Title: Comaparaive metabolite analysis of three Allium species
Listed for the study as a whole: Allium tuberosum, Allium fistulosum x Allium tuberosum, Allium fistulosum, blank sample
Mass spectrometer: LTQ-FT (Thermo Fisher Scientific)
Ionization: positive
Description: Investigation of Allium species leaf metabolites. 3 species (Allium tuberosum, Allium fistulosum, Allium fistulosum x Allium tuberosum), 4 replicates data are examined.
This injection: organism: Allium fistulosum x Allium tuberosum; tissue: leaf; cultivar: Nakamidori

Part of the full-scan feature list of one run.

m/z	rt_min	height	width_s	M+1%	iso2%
235.181	41.23	5.1e5	9	-	-
315.093	41.29	7.7e5	42	-	-
273.112	41.29	1.4e5	12	19	-
599.410	41.46	1.2e6	11	39	8
235.181	41.46	5.2e5	15	-	-
599.401	41.46	2.5e5	11	-	-
454.293	41.51	2.0e5	10	16	-
235.181	41.54	4.8e5	5	-	-
515.322	41.54	1.2e5	11	23	-
317.138	41.68	4.4e5	14	21	-
317.139	41.71	4.9e5	7	19	-
925.414	41.71	2.0e5	11	53	15
315.093	41.74	8.2e5	40	-	-
235.181	41.74	5.6e5	22	11	-
496.340	41.77	2.5e5	11	42	-
609.272	41.86	2.1e5	11	-	-
235.181	41.92	4.7e5	7	-	-
316.093	41.92	1.8e5	58	-	-
315.093	42.11	8.1e5	28	9	13
463.131	42.11	2.9e5	85	27	22
609.291	42.11	1.3e5	431	-	-
235.181	42.15	5.1e5	21	16	-
599.411	42.33	2.0e5	13	38	-
235.181	42.40	5.7e5	22	-	-
463.131	42.43	3.1e5	35	-	-
235.181	42.78	5.3e5	6	14	-
235.181	42.85	5.9e5	18	-	-
583.415	42.92	3.9e6	13	47	10
584.409	42.92	2.4e5	13	-	-
390.112	42.95	1.3e5	33	-	-
235.181	43.09	5.0e5	6	-	-
235.181	43.19	5.2e5	7	19	-
463.131	43.22	3.2e5	26	-	-
235.181	43.25	6.3e5	13	16	-
235.181	43.46	6.4e5	21	16	-
622.275	43.49	3.2e5	82	-	-
1138.010	43.49	1.5e5	50	-	-
1243.546	43.49	1.3e5	62	-	-
1137.008	43.49	1.3e5	39	185	-
380.032	43.52	2.6e5	790	-	-
621.262	43.52	1.7e5	45	-	-
1137.676	43.55	2.3e5	43	18	-
1241.539	43.58	4.0e5	58	87	-
235.181	43.64	5.8e5	9	-	-
621.272	43.70	1.0e6	82	-	-
463.131	43.72	3.5e5	25	-	-
376.040	43.93	6.1e5	7	-	-
463.131	43.93	3.7e5	11	-	-
235.181	44.02	6.4e5	14	15	-
463.131	44.08	3.9e5	16	-	-
235.181	44.25	6.5e5	15	14	-
235.181	44.63	6.3e5	20	15	-
380.034	44.63	2.0e5	9	-	-
390.112	44.79	1.4e5	83	-	-
235.181	44.82	5.4e5	7	16	-
463.131	44.97	4.4e5	27	26	-
389.112	45.12	4.8e5	341	-	-
463.131	45.21	4.3e5	18	28	3
235.181	45.24	6.6e5	7	-	-
380.033	45.24	2.2e5	5	-	-
390.112	45.39	1.5e5	11	-	-
601.427	45.41	2.3e5	11	42	-
1139.657	45.51	1.3e5	90	64	22
380.033	45.69	2.6e5	20	-	-
235.181	45.75	8.0e5	34	2	-
379.039	45.78	1.3e5	131	-	-
235.181	45.81	7.1e5	7	2	-
954.619	45.84	2.8e5	102	-	-
376.038	45.90	8.4e5	16	-	-
775.539	45.93	1.4e6	85	-	-
937.569	45.93	1.4e5	80	53	-
378.035	45.96	7.5e5	945	17	39
775.522	45.99	1.9e5	81	-	-
776.543	46.02	7.4e5	81	24	5
939.601	46.02	1.8e5	81	27	-
376.039	46.08	8.9e5	31	-	-
955.623	46.08	1.6e5	103	-	-
613.485	46.11	1.9e6	85	42	-
380.033	46.14	2.8e5	19	-	-
613.474	46.17	3.5e5	85	42	-
613.495	46.21	1.7e5	85	-	-
654.512	46.21	1.4e5	78	43	10
1118.731	46.24	1.3e5	69	-	-
937.593	46.32	1.1e6	83	54	-
389.112	46.32	5.8e5	103	28	-
1101.703	46.32	1.5e5	113	64	25
379.039	46.32	1.4e5	29	-	-
615.492	46.35	1.5e5	81	18	-
380.033	46.56	3.1e5	45	-	-
583.417	46.67	1.7e5	12	49	-
601.428	46.70	1.3e5	12	44	-
376.039	46.75	8.5e5	7	-	-
235.181	46.84	7.8e5	68	-	-
235.181	47.07	8.2e5	31	15	-
376.039	47.07	8.2e5	27	-	-
235.181	47.29	7.7e5	6	15	-
380.033	47.39	2.6e5	33	-	-
662.441	47.39	1.5e5	11	26	-
235.181	47.52	8.0e5	15	12	-
782.572	47.62	1.4e6	167	-	-
